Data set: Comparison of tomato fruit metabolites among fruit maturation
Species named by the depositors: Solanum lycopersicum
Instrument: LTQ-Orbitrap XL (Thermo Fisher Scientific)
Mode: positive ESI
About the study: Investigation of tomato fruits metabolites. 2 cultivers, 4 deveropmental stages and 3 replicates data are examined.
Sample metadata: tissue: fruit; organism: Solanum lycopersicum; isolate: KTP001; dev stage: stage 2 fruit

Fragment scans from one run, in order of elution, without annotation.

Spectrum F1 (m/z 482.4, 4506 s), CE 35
peak 283.1 / 709
peak 465.0 / 999

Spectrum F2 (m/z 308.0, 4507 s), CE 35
peak 201.9 / 163
peak 208.0 / 49
peak 209.0 / 43
peak 243.9 / 544
peak 245.0 / 109
peak 265.9 / 439
peak 279.9 / 970
peak 290.0 / 66
peak 307.9 / 999

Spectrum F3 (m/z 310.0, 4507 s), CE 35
peak 201.8 / 47
peak 203.9 / 94
peak 209.0 / 45
peak 243.9 / 187
peak 245.9 / 402
peak 267.8 / 409
peak 282.0 / 999
peak 292.1 / 50
peak 309.9 / 991

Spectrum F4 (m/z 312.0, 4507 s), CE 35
peak 114.0 / 31
peak 203.9 / 77
peak 205.8 / 52
peak 209.0 / 35
peak 210.1 / 36
peak 245.9 / 340
peak 247.0 / 41
peak 247.9 / 142
peak 269.8 / 364
peak 283.8 / 999
peak 294.0 / 109
peak 295.0 / 35
peak 312.0 / 783

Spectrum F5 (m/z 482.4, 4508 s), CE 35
peak 283.2 / 764
peak 464.4 / 100
peak 465.2 / 999

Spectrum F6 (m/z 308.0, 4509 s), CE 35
peak 201.9 / 146
peak 208.0 / 45
peak 243.9 / 604
peak 245.0 / 108
peak 265.8 / 471
peak 279.9 / 999
peak 280.8 / 34
peak 290.1 / 79
peak 307.8 / 962

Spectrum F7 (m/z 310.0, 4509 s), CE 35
peak 202.0 / 58
peak 203.9 / 107
peak 243.9 / 199
peak 245.9 / 385
peak 247.0 / 52
peak 267.8 / 472
peak 281.9 / 999
peak 292.1 / 64
peak 309.9 / 950

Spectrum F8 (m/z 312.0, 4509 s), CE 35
peak 203.9 / 122
peak 205.9 / 66
peak 210.1 / 39
peak 246.0 / 366
peak 247.0 / 60
peak 247.9 / 205
peak 269.8 / 369
peak 270.9 / 33
peak 283.9 / 999
peak 294.2 / 122
peak 295.0 / 61
peak 311.9 / 877

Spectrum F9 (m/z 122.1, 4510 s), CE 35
peak 121.9 / 999

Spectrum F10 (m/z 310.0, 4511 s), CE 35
peak 202.0 / 46
peak 203.9 / 91
peak 207.9 / 38
peak 208.8 / 35
peak 243.9 / 209
peak 245.8 / 374
peak 246.9 / 54
peak 267.8 / 443
peak 281.9 / 961
peak 292.1 / 59
peak 309.9 / 999

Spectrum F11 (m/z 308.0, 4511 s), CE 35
peak 174.8 / 38
peak 201.9 / 136
peak 208.0 / 39
peak 209.0 / 49
peak 243.9 / 510
peak 245.0 / 78
peak 265.8 / 399
peak 279.9 / 999
peak 290.0 / 91
peak 308.0 / 939

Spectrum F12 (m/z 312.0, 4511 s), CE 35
peak 203.9 / 124
peak 205.9 / 50
peak 211.0 / 50
peak 245.9 / 442
peak 247.0 / 77
peak 248.1 / 197
peak 249.1 / 37
peak 269.9 / 439
peak 276.1 / 43
peak 283.9 / 999
peak 285.0 / 36
peak 294.0 / 170
peak 294.8 / 36
peak 311.9 / 914

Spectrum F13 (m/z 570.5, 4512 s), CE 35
peak 371.2 / 999
peak 541.5 / 149
peak 552.3 / 42
peak 553.1 / 301

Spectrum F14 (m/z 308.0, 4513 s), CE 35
peak 201.9 / 136
peak 208.0 / 35
peak 209.0 / 47
peak 244.0 / 526
peak 245.0 / 55
peak 265.8 / 404
peak 279.9 / 999
peak 290.0 / 66
peak 307.9 / 975

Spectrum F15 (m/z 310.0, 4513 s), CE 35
peak 201.9 / 51
peak 203.8 / 98
peak 243.9 / 187
peak 246.0 / 384
peak 247.1 / 53
peak 267.9 / 436
peak 281.9 / 999
peak 292.1 / 57
peak 309.9 / 992

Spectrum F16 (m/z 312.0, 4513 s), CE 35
peak 203.8 / 105
peak 208.9 / 36
peak 211.0 / 40
peak 246.0 / 323
peak 247.1 / 43
peak 248.0 / 221
peak 269.8 / 392
peak 284.0 / 999
peak 294.0 / 101
peak 295.1 / 47
peak 311.9 / 838

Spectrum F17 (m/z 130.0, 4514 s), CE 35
peak 83.8 / 259
peak 101.9 / 8
peak 109.8 / 57
peak 112.0 / 17
peak 121.3 / 49
peak 129.8 / 999

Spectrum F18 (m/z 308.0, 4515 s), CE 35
peak 201.8 / 150
peak 208.0 / 38
peak 209.1 / 58
peak 243.9 / 543
peak 245.0 / 87
peak 265.8 / 423
peak 279.9 / 999
peak 290.0 / 71
peak 308.0 / 990

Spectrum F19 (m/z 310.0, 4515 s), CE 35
peak 201.9 / 58
peak 203.9 / 102
peak 207.9 / 36
peak 244.0 / 184
peak 245.2 / 47
peak 245.9 / 332
peak 267.9 / 371
peak 282.0 / 999
peak 292.1 / 51
peak 309.9 / 995

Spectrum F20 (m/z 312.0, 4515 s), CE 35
peak 203.9 / 85
peak 245.9 / 327
peak 247.0 / 56
peak 247.9 / 110
peak 269.8 / 448
peak 283.9 / 999
peak 294.0 / 90
peak 295.1 / 43
peak 312.0 / 890

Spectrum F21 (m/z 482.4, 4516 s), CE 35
peak 283.0 / 746
peak 464.5 / 132
peak 465.2 / 999

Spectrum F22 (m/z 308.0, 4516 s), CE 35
peak 201.9 / 134
peak 207.9 / 36
peak 209.0 / 45
peak 243.9 / 527
peak 245.0 / 71
peak 266.0 / 398
peak 279.9 / 864
peak 280.9 / 28
peak 290.0 / 58
peak 307.9 / 999

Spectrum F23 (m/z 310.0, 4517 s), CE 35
peak 201.9 / 42
peak 204.0 / 92
peak 209.0 / 52
peak 244.0 / 195
peak 245.9 / 400
peak 246.9 / 63
peak 267.9 / 457
peak 281.9 / 999
peak 292.0 / 44
peak 309.9 / 919

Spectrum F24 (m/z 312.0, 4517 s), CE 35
peak 176.8 / 31
peak 203.8 / 116
peak 206.0 / 51
peak 211.0 / 35
peak 245.9 / 317
peak 247.1 / 65
peak 248.0 / 152
peak 266.0 / 33
peak 269.8 / 491
peak 284.0 / 999
peak 294.1 / 209
peak 311.9 / 942

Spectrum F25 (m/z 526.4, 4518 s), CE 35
peak 327.2 / 999
peak 509.0 / 543

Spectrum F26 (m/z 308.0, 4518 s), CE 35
peak 175.0 / 28
peak 201.9 / 140
peak 208.0 / 45
peak 209.0 / 45
peak 243.9 / 576
peak 244.9 / 106
peak 265.8 / 453
peak 280.0 / 945
peak 290.1 / 61
peak 307.9 / 999

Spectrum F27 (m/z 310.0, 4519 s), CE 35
peak 202.0 / 37
peak 203.9 / 102
peak 208.0 / 35
peak 243.9 / 198
peak 245.9 / 335
peak 247.0 / 55
peak 267.8 / 412
peak 281.9 / 999
peak 292.1 / 41
peak 310.0 / 918

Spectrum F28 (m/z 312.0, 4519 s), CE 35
peak 203.8 / 76
peak 205.9 / 52
peak 209.0 / 45
peak 209.9 / 35
peak 245.9 / 280
peak 247.0 / 41
peak 248.0 / 145
peak 269.8 / 378
peak 270.9 / 33
peak 283.9 / 999
peak 284.8 / 45
peak 294.0 / 150
peak 294.9 / 43
peak 311.9 / 741

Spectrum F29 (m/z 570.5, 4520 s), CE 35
peak 371.2 / 999
peak 541.5 / 181
peak 553.0 / 299

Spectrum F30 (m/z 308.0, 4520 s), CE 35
peak 201.9 / 196
peak 208.0 / 46
peak 209.0 / 45
peak 243.9 / 603
peak 244.9 / 69
peak 265.8 / 421
peak 279.9 / 999
peak 290.1 / 80
peak 307.9 / 992

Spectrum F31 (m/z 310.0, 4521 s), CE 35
peak 176.8 / 32
peak 201.9 / 41
peak 203.9 / 127
peak 209.0 / 32
peak 243.9 / 177
peak 244.9 / 35
peak 246.0 / 366
peak 247.1 / 49
peak 267.8 / 480
peak 281.9 / 944
peak 292.1 / 48
peak 309.9 / 999

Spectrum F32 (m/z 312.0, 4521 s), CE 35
peak 203.9 / 107
peak 206.0 / 46
peak 211.0 / 35
peak 246.0 / 257
peak 247.3 / 74
peak 248.0 / 189
peak 249.1 / 33
peak 254.1 / 34
peak 269.8 / 455
peak 283.3 / 77
peak 284.0 / 999
peak 294.0 / 217
peak 295.1 / 68
peak 311.9 / 920

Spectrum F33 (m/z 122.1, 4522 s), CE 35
peak 121.9 / 999

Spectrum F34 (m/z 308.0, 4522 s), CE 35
peak 175.0 / 30
peak 201.9 / 161
peak 208.0 / 40
peak 209.0 / 48
peak 243.9 / 549
peak 245.1 / 89
peak 265.8 / 386
peak 279.9 / 999
peak 290.2 / 83
peak 307.9 / 936

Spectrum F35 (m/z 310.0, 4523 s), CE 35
peak 201.9 / 58
peak 203.8 / 103
peak 209.0 / 44
peak 243.9 / 182
peak 245.1 / 42
peak 246.0 / 347
peak 247.1 / 37
peak 267.9 / 466
peak 281.9 / 999
peak 292.1 / 31
peak 309.9 / 943

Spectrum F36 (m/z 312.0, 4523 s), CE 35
peak 113.9 / 32
peak 203.8 / 79
peak 209.2 / 44
peak 210.3 / 48
peak 211.0 / 45
peak 246.0 / 309
peak 246.9 / 48
peak 248.0 / 151
peak 267.0 / 31
peak 269.9 / 448
peak 284.0 / 929
peak 294.0 / 182
peak 295.1 / 59
peak 312.0 / 999

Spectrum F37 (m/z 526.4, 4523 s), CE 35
peak 327.1 / 999
peak 509.0 / 551

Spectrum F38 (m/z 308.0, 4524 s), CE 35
peak 201.9 / 153
peak 208.0 / 40
peak 209.0 / 44
peak 244.0 / 575
peak 244.9 / 95
peak 265.9 / 450
peak 279.9 / 988
peak 290.2 / 61
peak 307.9 / 999

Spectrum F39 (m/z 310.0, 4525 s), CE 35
peak 201.9 / 52
peak 203.8 / 108
peak 208.2 / 31
peak 209.2 / 31
peak 243.9 / 186
peak 245.0 / 40
peak 246.0 / 351
peak 247.1 / 51
peak 267.9 / 459
peak 281.9 / 982
peak 292.0 / 38
peak 310.0 / 999

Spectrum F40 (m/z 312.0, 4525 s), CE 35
peak 203.9 / 122
peak 205.8 / 49
peak 209.1 / 39
peak 210.1 / 37
peak 211.0 / 62
peak 245.9 / 338
peak 247.0 / 57
peak 248.0 / 251
peak 269.8 / 450
peak 283.4 / 128
peak 284.0 / 958
peak 294.1 / 166
peak 295.0 / 75
peak 311.9 / 999

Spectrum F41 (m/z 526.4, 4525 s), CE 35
peak 327.1 / 999
peak 509.0 / 581

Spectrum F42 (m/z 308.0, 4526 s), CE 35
peak 201.9 / 155
peak 208.1 / 44
peak 209.0 / 56
peak 244.0 / 548
peak 245.1 / 62
peak 265.9 / 439
peak 279.9 / 999
peak 290.0 / 67
peak 307.9 / 955

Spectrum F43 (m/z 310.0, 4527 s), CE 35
peak 201.9 / 61
peak 203.9 / 88
peak 207.9 / 36
peak 209.1 / 41
peak 243.9 / 205
peak 245.9 / 416
peak 247.0 / 52
peak 267.8 / 455
peak 281.9 / 999
peak 309.8 / 929

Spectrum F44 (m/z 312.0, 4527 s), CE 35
peak 203.9 / 83
peak 205.9 / 34
peak 210.0 / 39
peak 211.1 / 40
peak 245.9 / 312
peak 247.0 / 45
peak 248.0 / 190
peak 269.9 / 381
peak 283.9 / 999
peak 285.0 / 34
peak 293.6 / 82
peak 294.2 / 110
peak 295.2 / 49
peak 312.0 / 835

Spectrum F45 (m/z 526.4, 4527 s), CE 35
peak 327.1 / 999
peak 509.0 / 604

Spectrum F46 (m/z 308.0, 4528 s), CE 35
peak 201.9 / 149
peak 208.0 / 37
peak 209.1 / 44
peak 243.9 / 547
peak 245.0 / 63
peak 265.9 / 410
peak 279.9 / 999
peak 290.0 / 68
peak 308.0 / 958

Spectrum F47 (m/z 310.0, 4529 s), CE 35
peak 201.9 / 60
peak 203.9 / 103
peak 208.0 / 33
peak 244.0 / 167
peak 245.9 / 365
peak 247.0 / 45
peak 267.8 / 407
peak 281.9 / 999
peak 292.0 / 37
peak 309.9 / 984

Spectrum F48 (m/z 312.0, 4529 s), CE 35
peak 203.9 / 97
peak 206.0 / 48
peak 209.2 / 46
peak 210.9 / 40
peak 245.9 / 351
peak 247.0 / 74
peak 248.0 / 136
peak 254.1 / 32
peak 269.8 / 459
peak 270.8 / 48
peak 276.1 / 46
peak 283.8 / 999
peak 294.3 / 151
peak 311.9 / 946

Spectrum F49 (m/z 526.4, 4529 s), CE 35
peak 327.1 / 999
peak 508.4 / 49
peak 509.1 / 544

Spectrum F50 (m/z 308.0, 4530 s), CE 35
peak 174.8 / 44
peak 201.9 / 142
peak 208.1 / 51
peak 209.1 / 44
peak 244.0 / 567
peak 244.9 / 69
peak 265.8 / 423
peak 279.9 / 893
peak 290.1 / 63
peak 308.0 / 999

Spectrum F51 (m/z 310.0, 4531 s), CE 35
peak 201.9 / 55
peak 203.8 / 110
peak 208.0 / 30
peak 244.0 / 164
peak 245.0 / 40
peak 246.0 / 352
peak 247.0 / 47
peak 267.9 / 393
peak 281.9 / 999
peak 292.1 / 36
peak 309.9 / 949

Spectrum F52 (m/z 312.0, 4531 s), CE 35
peak 203.8 / 133
peak 206.0 / 56
peak 210.6 / 43
peak 246.0 / 380
peak 246.9 / 54
peak 247.9 / 177
peak 269.9 / 431
peak 276.3 / 43
peak 284.0 / 999
peak 294.1 / 158
peak 295.0 / 60
peak 311.9 / 982

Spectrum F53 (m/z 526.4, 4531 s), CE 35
peak 327.1 / 999
peak 508.9 / 585

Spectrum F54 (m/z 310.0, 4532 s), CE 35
peak 201.9 / 42
peak 203.9 / 108
peak 209.0 / 36
peak 243.9 / 191
peak 245.3 / 43
peak 245.9 / 340
peak 247.0 / 53
peak 267.8 / 479
peak 282.0 / 998
peak 292.0 / 46
peak 309.9 / 999

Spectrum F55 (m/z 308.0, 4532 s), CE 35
peak 201.9 / 162
peak 208.0 / 51
peak 209.0 / 48
peak 244.0 / 612
peak 244.9 / 107
peak 265.8 / 417
peak 279.9 / 975
peak 290.1 / 71
peak 307.9 / 999

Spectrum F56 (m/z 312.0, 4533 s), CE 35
peak 204.0 / 99
peak 205.8 / 75
peak 210.0 / 35
peak 210.9 / 40
peak 245.9 / 440
peak 247.0 / 46
peak 247.9 / 209
peak 254.2 / 33
peak 269.9 / 411
peak 276.3 / 34
peak 283.9 / 999
peak 294.1 / 181
peak 295.1 / 66
peak 311.9 / 872

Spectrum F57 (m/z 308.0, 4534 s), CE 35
peak 201.9 / 136
peak 208.0 / 36
peak 209.1 / 35
peak 243.9 / 570
peak 245.0 / 85
peak 265.8 / 435
peak 279.9 / 975
peak 290.1 / 72
peak 307.9 / 999

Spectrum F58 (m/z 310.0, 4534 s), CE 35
peak 201.8 / 49
peak 203.9 / 83
peak 207.9 / 30
peak 209.0 / 41
peak 243.9 / 207
peak 245.9 / 429
peak 247.0 / 42
peak 267.9 / 408
peak 281.9 / 998
peak 292.2 / 47
peak 309.8 / 999

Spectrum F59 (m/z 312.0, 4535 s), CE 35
peak 203.8 / 97
peak 206.0 / 65
peak 210.1 / 42
peak 211.0 / 35
peak 245.9 / 425
peak 247.0 / 35
peak 247.9 / 184
peak 252.1 / 49
peak 269.1 / 58
peak 269.8 / 478
peak 283.9 / 947
peak 294.1 / 164
peak 295.1 / 53
peak 311.9 / 999

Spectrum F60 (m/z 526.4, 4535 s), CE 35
peak 327.1 / 999
peak 508.3 / 52
peak 509.0 / 597
